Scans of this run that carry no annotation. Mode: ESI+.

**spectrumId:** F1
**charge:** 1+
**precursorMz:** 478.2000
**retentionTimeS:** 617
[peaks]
- 119.026:708
- 120.027:417
- 121.048:101
- 132.994:89
- 133.986:43
- 179.983:37
- 223.102:51
- 224.100:39
- 237.111:34
- 251.106:173
- 252.100:133
- 253.104:168
- 267.099:71
- 268.133:75
- 269.111:77
- 279.096:109
- 280.077:117
- 281.098:137
- 297.077:46
- 298.126:51
- 299.146:45
- 328.106:37
- 340.073:42
- 344.116:47
- 357.094:82
- 358.064:153
- 413.178:52
- 414.174:44
- 415.176:300
- 430.178:95
- 431.181:83
- 432.193:1000
- 443.216:34
- 459.374:59
- 460.183:359
- 461.213:344

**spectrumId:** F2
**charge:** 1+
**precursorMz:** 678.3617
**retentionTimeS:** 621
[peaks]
- 184.033:225
- 209.217:22
- 493.248:380
- 507.351:21
- 573.586:24
- 625.457:37
- 632.389:30
- 634.356:25
- 636.234:20
- 643.262:91
- 660.346:233
- 661.386:1000
- 662.084:35

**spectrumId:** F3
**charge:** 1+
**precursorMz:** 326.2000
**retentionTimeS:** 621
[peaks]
- 133.065:29
- 135.080:67
- 137.096:29
- 151.074:60
- 161.096:23
- 165.090:318
- 179.106:35
- 207.101:1000
- 233.036:21
- 235.096:191
- 253.105:59
- 263.163:135
- 270.099:28
- 273.146:29
- 280.097:21
- 281.173:54
- 291.159:50
- 308.169:34
- 309.174:24

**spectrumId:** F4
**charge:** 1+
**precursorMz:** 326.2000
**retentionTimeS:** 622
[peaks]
- 207.064:1000
- 253.062:224
- 263.138:311
- 265.158:24
- 280.136:25
- 281.147:52
- 291.074:549
- 307.140:20
- 308.273:117
- 309.126:400

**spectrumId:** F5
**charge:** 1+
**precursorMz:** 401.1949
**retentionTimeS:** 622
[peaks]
- 96.993:21
- 119.029:1000
- 132.993:89
- 151.006:86
- 173.011:31
- 203.034:24
- 215.009:79
- 233.047:98
- 235.022:51
- 265.063:111
- 295.140:26
- 301.081:26
- 327.048:21
- 331.173:38
- 345.093:27
- 347.145:44
- 355.142:51
- 365.172:152
- 369.117:21
- 383.177:548
- 384.160:37

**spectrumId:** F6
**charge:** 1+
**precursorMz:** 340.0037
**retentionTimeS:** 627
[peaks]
- 95.096:46
- 104.084:48
- 121.049:44
- 135.129:66
- 149.142:58
- 165.100:45
- 173.047:306
- 219.054:78
- 221.081:78
- 247.165:117
- 249.135:71
- 262.979:98
- 265.289:282
- 267.124:104
- 269.140:94
- 270.055:52
- 276.041:316
- 277.201:48
- 279.165:124
- 280.202:68
- 283.223:95
- 284.119:54
- 293.139:250
- 294.103:387
- 295.191:96
- 297.188:76
- 303.244:80
- 304.299:180
- 305.261:86
- 307.181:52
- 311.159:96
- 312.209:45
- 321.157:1000
- 322.207:978
- 323.173:354
- 324.957:133

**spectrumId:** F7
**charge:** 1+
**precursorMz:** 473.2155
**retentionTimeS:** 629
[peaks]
- 119.024:1000
- 133.069:38
- 169.090:22
- 199.147:23
- 251.128:33
- 279.195:23
- 319.151:29
- 322.202:26
- 323.123:36
- 335.207:24
- 337.190:84
- 353.099:51
- 355.221:23
- 373.270:22
- 379.070:31
- 385.293:28
- 397.437:33
- 399.123:51
- 403.230:37
- 410.240:26
- 411.271:24
- 413.185:90
- 416.220:24
- 417.229:100
- 427.179:332
- 429.236:43
- 431.327:26
- 437.133:74
- 438.338:50
- 441.178:32
- 443.271:53
- 445.274:48
- 453.257:55
- 455.192:847
- 456.162:293
- 464.665:42

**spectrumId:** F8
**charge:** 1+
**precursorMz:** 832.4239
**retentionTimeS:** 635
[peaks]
- 184.219:68
- 235.111:64
- 295.222:221
- 355.098:244
- 415.173:69
- 418.158:164
- 437.176:374
- 438.198:214
- 473.424:104
- 485.274:75
- 511.422:73
- 519.224:114
- 617.252:54
- 625.561:84
- 631.383:52
- 633.292:86
- 647.587:342
- 656.417:65
- 700.298:62
- 701.192:108
- 721.410:57
- 731.429:86
- 735.375:54
- 739.399:93
- 745.440:242
- 751.268:132
- 759.421:115
- 762.417:65
- 779.445:107
- 786.325:88
- 788.715:149
- 796.473:54
- 797.388:1000
- 814.403:256
- 815.414:815
- 816.261:62

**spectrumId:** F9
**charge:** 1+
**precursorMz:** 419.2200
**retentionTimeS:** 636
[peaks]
- 91.110:34
- 92.081:26
- 118.059:22
- 119.032:843
- 120.029:1000
- 121.000:439
- 121.964:80
- 126.954:57
- 127.959:48
- 128.991:59
- 132.991:40
- 134.016:38
- 135.060:26
- 249.044:32
- 278.141:20
- 279.053:48
- 280.069:77
- 281.161:72
- 282.099:31
- 283.091:175
- 296.090:27
- 297.066:129
- 298.073:239
- 299.107:183
- 345.162:24
- 349.274:23
- 363.070:86
- 373.173:22
- 383.224:22
- 391.208:23
- 400.257:29
- 401.175:355
- 402.154:70

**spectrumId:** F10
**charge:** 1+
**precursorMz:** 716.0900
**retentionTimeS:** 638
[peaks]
- 161.011:55
- 175.177:98
- 218.990:99
- 227.143:88
- 289.205:52
- 301.169:37
- 302.186:42
- 347.143:44
- 373.325:58
- 391.277:41
- 405.293:157
- 449.335:72
- 450.256:37
- 451.252:41
- 463.390:80
- 483.311:34
- 507.409:59
- 521.448:52
- 575.578:41
- 580.010:44
- 628.363:37
- 636.020:32
- 640.325:37
- 643.291:44
- 653.509:58
- 655.397:43
- 656.477:64
- 663.464:65
- 672.105:78
- 674.263:38
- 680.566:62
- 681.419:286
- 686.413:34
- 697.377:49
- 698.497:316
- 699.166:1000

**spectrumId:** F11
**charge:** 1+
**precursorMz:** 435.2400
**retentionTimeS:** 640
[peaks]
- 98.984:408
- 99.080:1000
- 101.028:104
- 119.085:283
- 149.023:303
- 166.037:204
- 171.101:962
- 210.185:572
- 211.188:264
- 227.211:344
- 228.216:154
- 233.154:146
- 261.154:119
- 307.189:255
- 322.109:113
- 323.104:233
- 335.154:135
- 343.679:117
- 343.830:115
- 379.167:205
- 389.267:278
- 399.190:196
- 435.243:278

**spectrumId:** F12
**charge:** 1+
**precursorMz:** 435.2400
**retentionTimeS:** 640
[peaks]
- 155.059:35
- 171.022:168
- 189.082:21
- 208.155:24
- 209.083:45
- 210.127:134
- 211.105:65
- 225.189:156
- 226.123:65
- 227.182:32
- 265.135:26
- 267.170:29
- 269.118:111
- 287.132:299
- 301.133:21
- 317.128:75
- 319.116:32
- 320.993:34
- 322.956:44
- 324.137:50
- 325.054:26
- 360.177:30
- 361.213:22
- 363.102:61
- 365.296:43
- 375.173:43
- 379.128:207
- 389.199:77
- 399.173:70
- 400.269:29
- 403.161:24
- 405.225:33
- 407.186:27
- 416.329:31
- 417.253:539
- 418.226:1000

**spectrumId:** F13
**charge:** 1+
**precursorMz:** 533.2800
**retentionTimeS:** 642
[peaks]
- 119.085:1000
- 120.089:493
- 121.092:61
- 133.064:95
- 134.068:45
- 179.054:24
- 245.148:21
- 253.306:21
- 273.043:47
- 385.973:20
- 419.226:103
- 437.237:59

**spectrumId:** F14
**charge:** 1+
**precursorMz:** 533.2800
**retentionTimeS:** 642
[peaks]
- 119.047:451
- 120.038:247
- 133.019:343
- 134.000:218
- 157.043:59
- 199.075:53
- 200.106:58
- 235.138:512
- 236.149:656
- 237.128:247
- 238.141:61
- 243.085:222
- 244.079:273
- 245.109:139
- 247.092:72
- 248.080:54
- 261.122:93
- 262.104:120
- 279.088:139
- 280.115:144
- 281.170:58
- 307.102:472
- 308.106:577
- 309.109:271
- 397.217:200
- 398.216:497
- 399.211:361
- 411.175:318
- 412.199:1000
- 413.199:609
- 473.251:239
- 497.410:51
- 498.290:61
- 514.302:59
- 515.322:873
- 516.343:806

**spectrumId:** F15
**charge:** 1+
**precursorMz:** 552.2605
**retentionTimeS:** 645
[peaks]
- 119.986:132
- 137.984:469
- 411.290:34
- 415.160:84
- 418.156:27
- 479.236:49
- 516.235:125
- 517.336:53
- 534.247:1000
- 535.271:158
- 543.526:73

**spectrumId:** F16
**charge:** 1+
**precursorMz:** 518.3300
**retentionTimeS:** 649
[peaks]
- 213.048:25
- 235.144:25
- 333.171:29
- 337.267:23
- 359.231:21
- 377.233:79
- 384.264:22
- 389.166:21
- 404.144:24
- 412.163:33
- 415.231:137
- 424.253:27
- 441.323:28
- 442.158:38
- 455.216:27
- 458.309:44
- 462.141:57
- 463.085:21
- 472.119:112
- 474.246:35
- 475.350:40
- 482.308:54
- 483.222:565
- 486.270:33
- 488.272:47
- 490.271:20
- 500.276:447
- 501.194:1000
- 502.093:55
- 509.326:25

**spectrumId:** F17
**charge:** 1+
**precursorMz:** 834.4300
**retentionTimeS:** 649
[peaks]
- 109.101:31
- 110.021:54
- 119.085:21
- 120.966:182
- 133.086:28
- 184.073:479
- 207.997:1000
- 295.188:60
- 341.304:108
- 439.787:24
- 463.219:30
- 627.533:75
- 649.515:291
- 747.486:150

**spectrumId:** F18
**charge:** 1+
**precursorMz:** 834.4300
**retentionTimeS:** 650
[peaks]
- 183.983:24
- 207.930:101
- 420.248:22
- 437.265:21
- 627.552:125
- 649.533:1000
- 650.553:29
- 699.471:20
- 736.637:74
- 746.507:37
- 747.524:380
- 774.429:30
- 778.399:25
- 798.573:31
- 799.460:147
- 802.547:22
- 816.486:135
- 817.409:229

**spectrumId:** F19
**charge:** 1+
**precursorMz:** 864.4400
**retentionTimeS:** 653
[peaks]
- 209.242:53
- 437.189:61
- 449.278:108
- 450.263:53
- 580.385:41
- 603.477:54
- 604.497:45
- 646.436:39
- 653.550:624
- 654.366:58
- 679.561:872
- 692.395:46
- 705.296:57
- 723.341:40
- 728.424:72
- 749.394:40
- 758.290:50
- 762.615:37
- 763.549:165
- 777.481:133
- 784.186:61
- 788.358:47
- 790.575:41
- 791.373:39
- 794.967:39
- 801.454:56
- 804.432:45
- 805.536:45
- 811.322:89
- 820.324:95
- 828.443:41
- 829.536:280
- 835.502:37
- 836.519:59
- 846.371:639
- 847.494:1000

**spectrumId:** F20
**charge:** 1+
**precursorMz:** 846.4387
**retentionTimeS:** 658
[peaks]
- 277.194:26
- 281.237:20
- 295.185:28
- 364.266:31
- 397.316:111
- 413.748:88
- 415.271:1000
- 432.299:820
- 503.555:34
- 505.419:66
- 563.796:30
- 607.257:43
- 661.611:191
- 726.643:20
- 745.643:46
- 783.669:25
- 789.394:21
- 814.395:43
- 827.488:35
- 828.692:22
- 829.429:20
- 830.042:36

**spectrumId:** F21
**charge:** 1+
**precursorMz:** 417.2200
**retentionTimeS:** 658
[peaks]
- 119.085:1000
- 120.089:654
- 121.092:161

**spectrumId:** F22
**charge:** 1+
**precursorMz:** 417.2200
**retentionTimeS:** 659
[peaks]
- 91.082:35
- 119.043:1000
- 120.026:733
- 121.014:208
- 126.969:73
- 127.988:43
- 129.021:21
- 133.014:39
- 133.991:37
- 249.100:20
- 261.092:21
- 278.046:51
- 279.066:79
- 280.143:27
- 281.115:38
- 295.120:48
- 296.110:182
- 297.088:291
- 399.196:44

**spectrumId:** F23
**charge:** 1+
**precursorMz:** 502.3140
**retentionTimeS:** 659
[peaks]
- 113.084:31
- 119.097:44
- 139.102:21
- 195.215:62
- 287.173:33
- 323.194:26
- 335.252:22
- 355.146:33
- 359.106:22
- 361.338:35
- 372.156:102
- 373.214:191
- 381.284:21
- 402.133:28
- 411.277:55
- 413.290:45
- 415.239:376
- 427.394:33
- 428.240:136
- 429.248:485
- 439.405:41
- 442.303:43
- 443.384:28
- 447.298:95
- 456.199:76
- 459.257:28
- 460.137:58
- 467.245:97
- 471.468:22
- 472.468:86
- 474.396:40
- 484.300:379
- 485.317:1000
- 486.136:25
- 489.001:24
- 494.873:23

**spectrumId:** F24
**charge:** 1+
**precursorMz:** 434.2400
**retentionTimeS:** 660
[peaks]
- 209.083:50
- 210.024:43
- 266.209:31
- 299.164:31
- 300.092:42
- 323.112:232
- 359.111:51
- 379.174:22
- 399.232:35
- 403.101:149
- 416.205:137
- 417.176:1000

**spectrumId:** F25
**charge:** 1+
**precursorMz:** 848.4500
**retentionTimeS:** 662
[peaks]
- 222.017:193
- 309.206:114
- 415.241:261
- 416.299:680
- 417.307:315
- 432.327:187
- 433.258:470
- 434.255:272
- 454.312:88
- 490.271:86
- 533.339:114
- 547.094:89
- 584.175:139
- 605.602:138
- 627.642:129
- 647.574:92
- 649.653:528
- 663.674:270
- 691.417:141
- 715.318:87
- 734.729:104
- 747.527:1000
- 748.310:112
- 750.638:108
- 751.575:93
- 755.346:104
- 786.577:89
- 787.455:188
- 792.538:88
- 795.449:111
- 804.325:199
- 813.363:252
- 826.968:93
- 830.373:472
- 831.400:600
- 839.630:86

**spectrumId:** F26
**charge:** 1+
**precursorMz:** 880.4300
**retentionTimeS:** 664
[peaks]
- 393.315:145
- 437.269:78
- 537.379:93
- 578.594:103
- 597.744:85
- 605.334:76
- 627.916:153
- 637.400:79
- 681.575:84
- 689.792:94
- 695.564:176
- 723.280:99
- 769.220:147
- 776.292:80
- 780.353:98
- 786.282:76
- 787.487:76
- 789.297:99
- 793.572:1000
- 795.244:87
- 799.451:133
- 804.516:126
- 810.299:114
- 817.594:85
- 820.495:203
- 821.666:74
- 824.299:133
- 825.325:100
- 827.433:92
- 834.275:290
- 844.108:331
- 845.433:447
- 861.788:237
- 862.466:796
- 863.390:726
- 865.021:98

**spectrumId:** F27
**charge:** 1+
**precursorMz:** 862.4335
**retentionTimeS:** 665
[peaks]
- 199.083:60
- 251.241:63
- 307.190:87
- 382.269:59
- 410.257:58
- 424.424:86
- 437.193:67
- 530.287:54
- 557.341:48
- 569.346:47
- 574.182:69
- 601.546:58
- 603.469:81
- 624.370:46
- 634.351:61
- 651.663:219
- 655.627:252
- 663.591:64
- 676.706:103
- 677.558:1000
- 694.773:80
- 726.704:63
- 732.393:53
- 733.445:55
- 747.687:47
- 764.701:57
- 775.654:201
- 786.016:88
- 799.014:57
- 802.660:81
- 809.332:69
- 819.379:115
- 827.411:303
- 844.552:234
- 845.720:354
- 862.430:506

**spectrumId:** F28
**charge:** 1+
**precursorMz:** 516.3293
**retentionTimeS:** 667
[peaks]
- 290.098:55
- 365.270:21
- 373.189:30
- 375.265:28
- 408.051:38
- 408.925:87
- 440.270:25
- 460.366:22
- 470.299:31
- 481.297:108
- 486.421:25
- 498.225:136
- 499.252:1000

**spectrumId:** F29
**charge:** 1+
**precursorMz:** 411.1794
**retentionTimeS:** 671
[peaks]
- 105.051:29
- 111.015:101
- 119.044:22
- 133.026:1000
- 201.048:27
- 215.059:45
- 243.054:312
- 261.090:366
- 277.063:107
- 365.200:31
- 375.206:47
- 392.311:65
- 393.218:205
- 394.226:42

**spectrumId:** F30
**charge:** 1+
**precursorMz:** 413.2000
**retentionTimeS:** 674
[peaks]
- 111.005:39
- 119.034:378
- 129.010:156
- 133.024:285
- 133.984:47
- 135.037:20
- 145.031:32
- 151.013:32
- 157.046:20
- 173.075:76
- 185.050:21
- 199.069:115
- 215.059:85
- 227.095:81
- 245.096:172
- 261.097:58
- 262.102:27
- 263.089:150
- 277.076:29
- 279.107:1000
- 339.153:46
- 353.181:28
- 357.161:37
- 367.197:45
- 377.216:35
- 394.253:42
- 395.204:385
- 396.227:83

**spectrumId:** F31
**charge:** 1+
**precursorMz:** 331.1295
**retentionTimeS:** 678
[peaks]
- 83.065:84
- 101.017:36
- 174.955:555
- 180.987:57
- 227.014:65
- 231.033:360
- 248.989:21
- 275.034:1000
- 285.133:48
- 295.149:34
- 301.085:27
- 303.142:34
- 312.180:54
- 313.140:254

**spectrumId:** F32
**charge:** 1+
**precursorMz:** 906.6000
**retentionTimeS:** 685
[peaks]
- 283.178:173
- 288.978:124
- 302.123:116
- 355.157:160
- 449.299:139
- 530.479:159
- 538.381:132
- 591.281:135
- 605.658:1000
- 608.497:137
- 640.391:129
- 646.500:252
- 650.511:194
- 652.655:112
- 721.620:117
- 747.415:109
- 803.302:203
- 805.666:143
- 808.644:215
- 819.444:456
- 821.102:209
- 829.428:276
- 833.347:125
- 843.294:121
- 846.654:296
- 853.573:266
- 857.513:216
- 860.538:158
- 861.371:166
- 862.412:410
- 870.574:385
- 871.521:274
- 876.650:334
- 877.862:189
- 888.428:855
- 889.386:675

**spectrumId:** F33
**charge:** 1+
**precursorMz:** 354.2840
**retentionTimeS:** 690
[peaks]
- 103.080:1000
- 175.073:788
- 337.190:480

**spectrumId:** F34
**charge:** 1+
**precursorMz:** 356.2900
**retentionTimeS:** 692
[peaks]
- 103.053:1000
- 104.042:499
- 105.063:329
- 175.055:490
- 176.066:472
- 177.078:517
- 267.003:25
- 268.016:49
- 338.285:260
- 339.206:832

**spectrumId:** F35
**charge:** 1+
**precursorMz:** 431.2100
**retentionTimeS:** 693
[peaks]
- 119.034:109
- 120.024:31
- 133.025:115
- 134.048:90
- 135.039:83
- 158.926:27
- 208.956:26
- 279.079:65
- 280.066:73
- 281.107:121
- 295.145:20
- 297.109:252
- 311.193:41
- 318.884:96
- 320.869:175
- 325.262:23
- 343.015:83
- 350.291:32
- 355.182:21
- 356.171:70
- 357.167:445
- 361.282:42
- 368.356:67
- 371.208:70
- 375.080:63
- 385.172:226
- 387.186:29
- 395.211:108
- 396.180:47
- 399.226:28
- 403.188:39
- 412.282:54
- 413.184:1000
- 414.149:468
- 415.019:108

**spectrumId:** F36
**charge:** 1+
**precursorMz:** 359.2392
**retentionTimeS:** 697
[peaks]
- 193.033:23
- 239.048:28
- 253.129:24
- 271.074:67
- 277.068:29
- 285.074:129
- 295.223:31
- 299.125:72
- 303.104:194
- 313.125:81
- 315.212:27
- 317.111:28
- 321.201:151
- 323.158:116
- 327.031:38
- 331.181:62
- 340.331:21
- 341.158:1000
- 342.158:90
- 359.239:112

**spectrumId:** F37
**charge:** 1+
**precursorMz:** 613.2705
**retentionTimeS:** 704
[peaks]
- 227.209:40
- 239.170:335
- 269.172:25
- 277.075:26
- 309.230:22
- 327.273:76
- 333.208:21
- 335.104:150
- 336.168:23
- 339.943:114
- 353.122:27
- 356.167:22
- 357.103:34
- 358.045:36
- 497.250:21
- 499.249:27
- 513.314:22
- 537.254:22
- 553.383:76
- 557.173:92
- 567.262:88
- 569.337:22
- 577.326:44
- 578.386:103
- 581.341:23
- 583.192:212
- 595.283:517
- 596.189:1000
- 596.921:89
- 601.155:108
- 601.951:28
- 604.286:90

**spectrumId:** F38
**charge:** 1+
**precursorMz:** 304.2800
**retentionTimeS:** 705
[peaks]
- 106.072:152
- 118.062:29
- 122.113:46
- 138.035:39
- 198.157:35
- 233.122:32
- 234.042:28
- 247.166:21
- 248.091:82
- 256.302:73
- 257.267:38
- 258.191:41
- 259.138:31
- 260.166:23
- 262.276:33
- 268.264:32
- 276.174:44
- 285.252:83
- 286.221:1000
- 287.126:314

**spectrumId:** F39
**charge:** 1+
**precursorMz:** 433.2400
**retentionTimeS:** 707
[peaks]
- 208.961:51
- 210.992:28
- 259.137:26
- 319.084:59
- 320.922:273
- 322.893:162
- 323.978:21
- 335.260:20
- 339.179:20
- 359.167:49
- 362.242:44
- 363.195:59
- 373.170:21
- 377.194:53
- 387.190:50
- 397.197:66
- 398.260:23
- 415.237:250
- 416.246:1000
- 417.182:28

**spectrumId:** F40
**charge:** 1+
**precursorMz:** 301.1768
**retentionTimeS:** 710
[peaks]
- 173.071:34
- 175.049:25
- 193.124:21
- 203.072:29
- 213.175:25
- 217.069:40
- 227.065:62
- 231.125:64
- 240.176:24
- 241.104:70
- 243.159:45
- 245.086:161
- 255.153:261
- 257.152:49
- 259.152:93
- 265.166:75
- 269.210:35
- 273.170:140
- 282.179:55
- 283.151:1000
- 284.228:37

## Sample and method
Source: Homo sapiens
Mass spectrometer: LTQ Orbitrap Velos
Preparation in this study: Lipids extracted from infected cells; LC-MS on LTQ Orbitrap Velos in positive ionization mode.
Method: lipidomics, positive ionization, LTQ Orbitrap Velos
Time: 60 h post-infection
Material: cells
Dose: MOI 5
Treatment: icSARS-CoV infection
Strain: 2B4
Project: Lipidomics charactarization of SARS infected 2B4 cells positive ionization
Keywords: proteomics
